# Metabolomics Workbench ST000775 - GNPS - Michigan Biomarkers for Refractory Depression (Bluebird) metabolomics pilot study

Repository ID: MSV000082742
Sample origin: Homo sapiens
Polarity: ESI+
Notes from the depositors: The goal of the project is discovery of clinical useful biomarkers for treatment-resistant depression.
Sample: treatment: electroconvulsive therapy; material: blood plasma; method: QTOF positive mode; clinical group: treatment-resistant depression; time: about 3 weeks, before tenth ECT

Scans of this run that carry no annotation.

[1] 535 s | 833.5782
195.036 100
520.452 12
521.454 12
522.476 16
547.458 11
559.442 13
560.422 12
560.459 23
562.457 11
575.512 12
576.508 18
600.517 12
650.517 13
672.602 11
672.625 16
771.600 16
773.588 42
773.621 20
774.506 12
774.570 18
816.666 27
830.955 11

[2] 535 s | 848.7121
184.073 7
195.036 7
471.059 3
535.462 5
549.494 3
551.498 4
561.485 2
575.428 3
575.488 11
589.477 3
672.633 3
723.354 5
753.383 3
788.539 5
788.604 4
790.572 2
790.641 4
813.477 2
813.689 14
831.673 3
831.706 4
848.716 100

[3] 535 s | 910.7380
195.035 1
279.231 1
597.494 14
599.503 5
611.468 1
613.483 13
615.497 11
623.509 1
672.607 1
674.594 1
715.564 1
716.550 2
806.562 1
852.678 1
852.706 1
875.683 1
875.726 3
875.755 1
893.714 9
893.754 4
907.779 1
910.730 100

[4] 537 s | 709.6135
59.063 80
409.328 22
410.336 33
411.345 80
412.349 94
435.345 40
436.350 62
438.370 11
463.378 23
464.379 42
491.409 11
492.410 28
519.438 9
520.445 23
522.460 9
548.473 38
575.505 20
576.506 100
604.541 19
610.634 9
633.637 29
672.621 14

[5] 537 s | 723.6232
59.063 16
282.270 1
335.218 2
580.373 1
608.560 1
608.587 1
614.601 1
618.603 1
632.622 1
635.645 2
636.657 2
636.667 1
650.638 1
663.445 1
663.495 1
705.516 1
706.499 15
706.637 1
721.320 2
723.616 100

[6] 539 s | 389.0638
116.969 27
134.979 4
152.988 2
195.036 100
329.007 1
371.054 23
389.065 9

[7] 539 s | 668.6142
59.064 7
60.065 1
313.271 3
339.292 23
341.298 3
367.313 2
369.333 28
395.336 2
395.359 2
397.364 1
397.380 2
563.496 1
631.535 1
633.575 100
650.622 2
651.591 4
668.621 42

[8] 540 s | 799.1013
217.018 62
393.036 3
411.047 100
587.055 5
605.071 28
781.075 2
799.108 14

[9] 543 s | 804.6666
88.077 5
184.074 3
435.343 1
493.427 10
519.442 1
521.455 1
531.400 1
533.426 1
545.462 3
547.477 4
573.487 20
575.500 11
601.519 14
605.556 1
621.487 2
686.643 1
705.502 1
744.472 1
745.481 3
787.638 3
802.061 1
804.671 100

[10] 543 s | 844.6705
116.968 6
184.073 30
185.077 3
195.035 100
237.082 4
514.353 5
549.498 3
571.453 3
573.491 3
632.631 6
650.654 3
767.481 4
767.604 5
784.586 4
784.616 16
786.599 93
827.706 20

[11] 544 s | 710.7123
59.062 12
408.317 1
411.338 3
412.343 2
413.354 2
435.345 2
436.361 3
437.347 2
437.368 2
438.358 2
439.371 2
549.477 1
550.486 3
551.490 8
577.505 4
605.528 2
623.657 2
634.666 1
647.643 1
652.659 2
675.600 1
710.710 100

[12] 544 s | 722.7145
59.063 12
266.284 2
278.284 1
369.351 4
425.360 14
437.359 1
451.377 3
463.378 4
477.385 1
479.404 1
491.405 2
505.426 5
519.437 5
533.454 4
547.468 2
561.476 3
617.637 4
623.652 1
635.651 19
646.639 3
705.501 2
722.707 100

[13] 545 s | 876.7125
59.062 22
184.073 22
547.474 11
549.489 15
559.474 8
561.488 15
573.479 11
575.505 9
577.456 8
577.504 17
577.529 12
579.458 15
599.490 11
601.525 12
603.460 24
603.527 21
605.468 11
682.639 9
772.604 16
841.722 100
859.696 10
859.740 10

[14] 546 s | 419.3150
59.062 7
71.088 24
71.096 7
85.104 26
116.963 15
149.023 100
167.040 19
195.037 52
238.942 6
256.982 6
257.001 24
275.154 14
275.175 9
287.075 6
293.178 28
299.006 13
314.977 45
314.989 16
340.947 10
384.323 29
402.350 25
419.310 77

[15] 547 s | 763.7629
59.063 7
100.113 1
184.074 5
264.270 13
278.283 7
282.281 2
292.300 2
463.367 2
464.379 5
465.390 7
466.390 6
468.399 3
575.500 2
597.480 1
601.515 4
602.509 4
628.634 9
646.647 100
664.660 26
728.610 1
746.620 7
763.755 19

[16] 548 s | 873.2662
59.062 5
184.074 11
195.034 22
561.465 3
575.457 5
575.507 3
613.499 3
755.701 8
791.586 6
813.004 4
813.394 4
813.426 4
815.626 4
815.682 8
830.741 4
838.690 3
855.695 4
855.726 3
856.692 8
856.719 5
865.694 13
873.270 100

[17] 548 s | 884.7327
184.076 2
217.018 3
277.210 1
549.486 2
551.501 2
573.484 7
575.497 5
587.468 4
589.476 2
593.511 3
599.496 5
601.513 2
611.469 8
613.482 3
689.581 1
690.571 14
824.643 1
849.674 2
866.744 3
867.695 12
867.734 9
884.723 100

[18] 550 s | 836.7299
184.072 2
337.272 1
521.454 7
523.467 7
537.446 24
541.426 2
549.484 25
551.504 1
562.454 2
563.465 33
565.480 16
575.498 5
577.515 5
591.490 20
593.523 1
597.487 4
603.530 1
619.525 5
777.601 2
801.697 3
819.696 9
836.725 100

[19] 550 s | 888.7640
195.036 5
571.467 6
573.487 8
574.489 2
575.497 16
577.515 6
588.472 2
589.477 14
590.486 7
591.491 19
593.507 2
597.486 8
599.505 4
600.505 3
601.509 16
603.529 2
614.485 3
615.493 11
835.709 3
853.723 75
871.722 14
888.757 100

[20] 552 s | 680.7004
59.063 15
268.298 3
313.277 1
367.334 4
369.355 13
370.355 1
383.335 2
407.340 2
439.209 2
495.269 18
551.331 17
604.641 4
607.389 21
621.044 3
622.652 4
645.560 6
662.639 2
662.673 9
662.712 1
663.448 76
678.573 2
680.698 100

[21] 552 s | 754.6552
59.063 2
88.076 9
117.039 1
239.237 1
381.315 3
407.343 2
455.356 7
467.409 1
481.386 7
495.434 4
509.416 2
523.474 52
551.500 100
571.467 1
577.523 7
642.512 2
649.667 2
696.665 4
719.599 17
737.603 1
752.220 2
752.240 2

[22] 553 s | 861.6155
116.968 6
195.037 100
277.216 5
548.472 7
549.487 6
550.492 17
562.460 13
563.466 10
564.470 13
566.485 5
575.504 7
576.496 6
576.523 7
587.461 14
588.471 30
589.482 6
590.490 12
600.514 5
615.490 5
616.498 13
844.700 66
861.604 71

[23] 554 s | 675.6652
360.352 57
640.627 100
658.639 3
675.666 14

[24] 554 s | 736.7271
95.086 2
155.143 3
183.175 3
211.205 1
237.219 1
257.212 1
263.238 4
431.279 2
437.361 28
439.378 79
463.376 3
465.393 59
491.409 49
493.424 47
519.440 100
521.457 8
547.471 78
549.485 1
575.497 7
683.579 2
701.571 4
719.607 6

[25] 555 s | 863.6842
195.036 8
547.476 9
548.478 22
549.487 24
550.487 44
563.464 29
564.466 63
565.480 37
566.483 75
575.504 35
576.501 79
589.481 42
590.480 100
591.495 22
592.494 48
604.537 8
617.511 19
618.512 55
681.622 4
803.570 5
828.722 7
846.726 38

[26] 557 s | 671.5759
135.119 4
147.120 4
149.133 3
161.136 5
163.150 2
203.179 3
229.191 3
243.206 3
285.254 3
287.277 4
303.226 7
303.245 4
313.276 6
314.275 4
342.303 3
367.341 4
369.350 100
397.370 3
398.378 8
636.596 35
654.580 3
671.575 90

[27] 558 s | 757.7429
55.057 1
83.087 3
100.113 45
184.073 1
337.240 7
338.244 5
355.256 1
356.257 1
397.294 1
398.296 1
696.585 1
697.583 22
739.605 1
755.312 1
757.739 100

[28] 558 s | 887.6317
195.036 49
277.216 5
278.221 2
550.488 4
572.481 3
573.492 2
574.487 4
575.500 14
576.504 29
577.510 3
578.513 5
587.469 4
588.468 9
589.479 12
590.484 25
592.498 4
596.480 3
602.520 3
613.482 19
614.481 45
852.712 17
870.719 100

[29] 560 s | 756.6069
100.112 2
184.073 1
337.242 22
355.256 4
360.355 1
397.294 3
416.317 1
483.353 1
483.391 1
524.478 1
525.476 2
633.565 1
636.532 1
696.582 42
697.589 1
714.590 1
741.596 1
756.606 100

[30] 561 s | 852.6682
116.968 4
134.980 1
184.072 1
195.036 100
217.020 2
537.485 2
551.503 2
561.493 2
563.495 2
563.519 1
577.517 1
579.488 2
658.646 10
767.619 4
792.578 1
817.718 1
852.676 59

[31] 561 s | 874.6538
184.075 2
195.035 5
217.018 48
237.079 2
277.218 1
563.499 3
575.485 7
577.483 2
577.511 2
589.464 1
589.494 2
591.494 1
601.475 2
601.514 5
680.621 91
754.533 2
814.626 1
815.630 1
839.733 2
857.708 6
857.762 2
874.645 100

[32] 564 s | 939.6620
116.968 6
195.036 100
578.534 2
592.507 1
602.517 1
617.507 1
618.516 2
626.522 2
639.508 1
640.497 2
642.523 1
666.512 3
904.742 4
922.753 7
939.666 94

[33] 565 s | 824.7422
184.074 4
264.270 22
502.494 15
525.395 13
527.394 3
527.414 8
537.482 15
551.466 23
551.506 6
565.483 9
565.524 4
573.483 4
601.519 39
623.494 4
742.604 10
764.593 3
765.587 3
767.594 6
767.626 4
806.735 100
807.662 5
807.697 8

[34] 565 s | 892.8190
263.235 2
313.273 2
339.291 2
573.489 2
575.498 83
576.509 3
577.516 70
578.520 2
579.531 3
592.504 2
593.494 2
593.519 2
595.522 5
601.516 96
603.531 12
604.523 2
618.509 3
619.523 7
827.649 2
839.747 8
857.754 100
875.759 28

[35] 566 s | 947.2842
59.063 5
100.115 1
753.631 1
865.682 1
885.609 1
887.068 1
889.645 1
911.812 1
947.281 100

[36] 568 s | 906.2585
59.062 11
184.076 2
221.083 4
281.048 4
295.103 3
341.015 5
355.067 14
429.088 19
503.099 2
575.498 2
603.526 2
632.493 3
633.508 2
712.653 2
821.638 2
870.728 1
870.762 6
871.752 2
889.211 2
889.666 2
889.721 2
906.255 100

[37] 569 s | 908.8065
59.063 5
88.076 2
311.260 6
337.272 3
339.289 4
429.373 4
573.488 9
587.467 9
595.474 2
597.484 100
599.498 49
601.515 9
611.469 3
613.479 4
621.483 4
623.499 12
625.513 7
873.666 3
873.742 5
891.706 42

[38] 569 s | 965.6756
116.968 6
195.035 100
429.363 7
445.364 3
488.432 1
504.434 3
597.500 2
619.530 1
620.535 2
646.512 2
649.535 2
666.508 2
667.545 1
771.587 2
795.643 1
819.664 2
820.608 4
820.659 2
905.557 2
930.750 3
948.780 2
965.678 88

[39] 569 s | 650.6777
264.268 2
268.301 5
282.281 1
282.313 17
286.306 1
296.332 2
300.332 2
354.378 1
368.389 7
382.405 1
632.666 42
633.630 1
650.679 100

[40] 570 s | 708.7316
59.063 12
147.117 3
161.136 4
259.246 3
282.316 3
295.225 6
305.259 5
313.271 5
369.349 73
409.330 3
411.345 8
435.373 5
575.490 6
593.520 4
603.533 6
632.660 8
673.595 24
673.617 16
690.678 3
691.548 3
691.611 6
708.731 100

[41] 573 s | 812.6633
149.133 5
184.074 48
197.081 77
205.161 5
217.192 5
237.112 8
245.233 5
313.274 7
465.366 5
467.405 26
517.428 10
523.467 9
539.414 10
551.504 9
573.487 32
575.503 22
599.495 7
599.544 5
623.504 5
713.551 6
777.637 9
795.632 100

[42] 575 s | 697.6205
59.064 11
133.094 1
195.034 2
369.351 1
370.350 1
370.374 1
400.361 2
580.535 3
581.532 1
582.548 12
679.693 1
680.628 1
697.623 100

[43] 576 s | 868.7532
523.470 6
549.486 11
551.499 84
552.503 2
553.507 3
571.467 3
572.473 8
573.479 8
576.503 3
577.516 100
578.510 3
579.525 9
594.513 4
595.514 9
595.541 3
596.473 3
597.479 4
605.548 3
786.604 3
810.598 3
833.753 18
851.751 30

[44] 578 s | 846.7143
83.087 7
100.113 100
468.414 3
535.470 11
537.488 16
549.484 11
566.424 4
788.611 6
828.718 4
829.683 6
843.978 3
844.022 6

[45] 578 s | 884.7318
313.271 2
337.273 1
549.484 4
571.470 1
573.484 34
575.499 72
577.514 8
587.460 1
589.479 1
597.487 2
599.501 4
601.519 2
611.465 4
625.519 3
849.687 3
867.701 25
884.732 100

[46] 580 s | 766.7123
465.392 15
466.397 30
467.406 59
468.413 85
469.414 78
491.406 33
492.411 90
493.414 94
494.429 10
495.432 11
520.444 15
521.447 21
548.473 12
549.480 23
550.491 11
551.492 17
575.501 13
576.504 58
577.508 100
578.518 12
579.522 24
605.539 15

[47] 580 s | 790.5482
155.143 3
245.226 2
261.221 4
263.237 7
265.253 3
339.288 2
491.407 83
493.422 100
495.438 30
517.422 36
519.439 43
521.453 7
545.454 53
547.470 33
549.485 3
573.485 52
575.501 28
601.516 86
603.531 6
755.652 8
773.662 32
788.156 5

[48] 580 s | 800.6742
161.133 4
184.074 1
239.237 1
491.405 3
493.422 4
495.442 1
501.388 17
501.431 1
517.417 2
519.442 1
520.506 2
527.404 28
545.457 2
547.473 1
573.482 2
575.501 1
575.657 1
577.516 73
601.517 4
782.544 1
783.740 1
800.670 100

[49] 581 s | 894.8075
261.220 2
549.484 2
575.499 13
577.516 100
578.521 4
579.531 20
594.517 4
595.479 9
595.537 2
596.472 22
597.480 31
598.490 40
599.492 44
600.503 2
601.505 2
603.531 47
605.545 4
619.526 2
620.531 4
621.536 8
859.770 25
877.726 52

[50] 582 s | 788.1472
184.073 100
185.078 9
205.161 5
313.300 3
488.483 13
489.378 4
489.397 8
491.394 26
515.409 19
517.437 4
521.477 4
543.425 4
549.475 18
549.495 14
551.502 43
565.508 8
575.498 6
577.502 4
577.531 7
601.539 4
605.537 10
752.477 3

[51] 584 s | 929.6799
59.063 3
116.968 4
195.036 71
485.360 10
594.266 3
610.488 3
630.526 3
735.572 2
818.490 2
818.517 3
821.659 2
822.666 11
823.676 2
830.771 2
847.676 22
848.568 3
864.591 3
871.607 3
871.676 8
871.709 4
874.601 2
929.675 100

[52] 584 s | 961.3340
59.064 29
431.302 8
431.324 13
457.330 7
517.334 5
517.357 12
649.515 48
649.561 5
650.507 32
650.539 16
652.533 8
767.612 11
821.664 46
822.653 20
890.826 5
901.439 6
901.621 20
901.647 11
943.753 14
944.727 17
944.855 6
961.335 100

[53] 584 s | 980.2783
207.033 1
221.086 3
267.001 1
281.050 6
299.059 1
341.015 4
355.069 7
369.124 1
415.032 1
429.085 11
503.108 10
786.591 5
786.623 1
821.662 1
822.656 3
895.703 1
897.688 1
898.695 3
898.730 1
922.752 1
963.729 1
980.272 100

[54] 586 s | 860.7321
100.113 1
239.237 1
311.257 1
313.273 5
339.290 1
547.467 1
547.731 1
549.484 100
551.500 55
561.451 1
573.483 2
575.499 6
577.516 23
587.461 7
589.478 2
601.515 1
603.532 1
825.691 3
843.701 28
857.964 1
860.727 90

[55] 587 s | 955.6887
116.969 3
134.980 1
184.075 1
195.036 73
663.494 1
745.612 1
760.571 2
760.593 2
761.581 17
761.619 4
821.661 3
848.652 4
848.682 6
856.713 2
873.685 4
873.731 3
897.690 23
897.797 2
900.639 1
937.828 2
938.704 3
955.681 100

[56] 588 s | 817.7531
517.423 17
518.427 29
519.440 29
520.442 52
521.455 60
522.458 100
524.472 21
543.440 30
544.442 59
545.454 19
546.457 36
571.470 20
572.473 44
573.484 17
574.489 41
575.501 25
576.506 55
599.500 16
600.504 44
602.520 22
782.666 17
800.681 70

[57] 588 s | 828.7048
285.232 1
507.438 7
509.454 6
529.427 2
531.439 3
533.457 2
535.467 2
543.443 2
546.519 2
555.447 2
561.479 4
569.446 2
571.469 5
573.485 4
575.510 2
583.471 2
589.512 3
599.500 2
746.629 17
810.770 11
811.671 5
828.700 100

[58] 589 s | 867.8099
311.240 8
521.454 70
522.459 100
545.454 17
546.456 30
547.469 15
548.471 29
552.505 10
565.482 8
566.485 14
568.445 7
570.459 11
572.475 12
593.510 19
594.512 58
596.473 17
600.503 16
621.483 8
622.491 22
624.503 17
850.695 65
864.946 7

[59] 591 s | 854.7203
509.452 2
533.451 6
535.472 10
551.503 1
557.455 4
559.471 4
569.453 2
575.503 1
581.455 2
583.469 2
587.504 2
595.468 4
597.481 5
599.495 4
601.524 1
609.495 1
771.646 1
772.641 29
819.665 1
836.774 3
837.693 9
854.717 100

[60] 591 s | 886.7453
275.201 1
313.273 4
337.275 1
339.289 1
551.500 3
571.477 1
573.482 3
575.501 94
577.517 100
587.464 3
589.475 2
599.504 3
601.517 2
603.530 3
613.477 9
851.710 5
869.719 38
886.743 100

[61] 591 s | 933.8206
59.063 43
521.456 4
771.619 5
771.652 12
848.676 31
873.643 100
874.645 12
875.688 7
916.755 6
930.763 7

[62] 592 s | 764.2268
184.076 14
185.075 11
465.371 14
465.395 23
467.408 100
491.406 69
493.411 17
493.435 12
519.432 25
519.463 12
521.453 15
547.471 25
549.503 15
551.493 15
551.511 13
575.479 15
575.499 26
577.507 16
579.535 50
603.522 24
746.739 12
762.229 12

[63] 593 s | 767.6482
239.236 2
465.392 3
466.395 5
467.408 51
468.411 70
493.423 66
494.426 100
495.438 21
496.441 36
521.454 26
522.457 53
523.470 10
524.473 22
549.484 20
550.488 49
551.501 5
552.503 13
577.516 26
578.519 75
606.550 4
750.663 5
765.236 4
